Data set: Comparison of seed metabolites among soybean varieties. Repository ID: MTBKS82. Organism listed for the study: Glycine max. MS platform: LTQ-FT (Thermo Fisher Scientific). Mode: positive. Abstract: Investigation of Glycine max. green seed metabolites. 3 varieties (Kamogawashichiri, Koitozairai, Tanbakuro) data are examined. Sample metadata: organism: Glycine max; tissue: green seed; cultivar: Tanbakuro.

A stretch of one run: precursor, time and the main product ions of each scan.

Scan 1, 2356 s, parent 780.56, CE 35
```text
445.55;22
454.13;21
500.51;41
501.96;68
503.60;24
520.22;39
553.42;52
597.39;20
598.40;35
667.49;26
675.72;24
713.40;24
761.01;100
762.34;20
```

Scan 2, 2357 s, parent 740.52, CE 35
```text
597.54;100
598.50;43
599.46;13
```

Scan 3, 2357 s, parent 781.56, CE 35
```text
500.26;20
502.65;29
518.41;13
519.59;8
520.37;8
521.21;12
553.40;18
554.19;16
595.45;13
597.41;100
600.12;8
641.59;10
698.42;12
719.27;9
```

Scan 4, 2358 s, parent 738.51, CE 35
```text
597.49;100
598.50;31
```

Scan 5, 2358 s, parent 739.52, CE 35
```text
597.51;100
598.52;41
599.54;7
```

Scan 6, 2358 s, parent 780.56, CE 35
```text
294.93;34
361.25;33
500.54;53
502.52;46
503.51;62
518.51;54
548.39;65
601.74;74
639.20;68
714.98;39
747.45;34
760.30;47
761.30;100
763.53;49
```

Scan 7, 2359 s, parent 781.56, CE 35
```text
333.44;13
443.31;22
500.40;77
501.56;27
502.38;46
518.54;32
520.43;22
549.32;16
597.54;100
598.60;17
618.39;16
667.47;38
669.43;21
762.87;27
```

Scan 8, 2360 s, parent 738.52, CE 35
```text
597.48;100
598.53;36
```

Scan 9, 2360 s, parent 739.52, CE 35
```text
597.50;100
598.47;39
599.52;5
```

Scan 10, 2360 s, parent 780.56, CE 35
```text
337.44;31
500.56;55
502.54;100
503.75;33
519.27;28
520.70;25
553.54;34
597.32;41
601.42;32
638.88;16
651.59;25
666.14;17
681.91;17
761.46;19
```

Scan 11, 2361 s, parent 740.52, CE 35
```text
597.54;100
598.51;42
599.49;11
```

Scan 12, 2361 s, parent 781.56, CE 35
```text
337.65;10
467.24;15
500.39;16
502.20;13
503.50;17
520.41;19
553.92;9
595.70;9
597.55;100
647.31;11
671.79;9
733.98;15
762.32;12
763.52;12
```
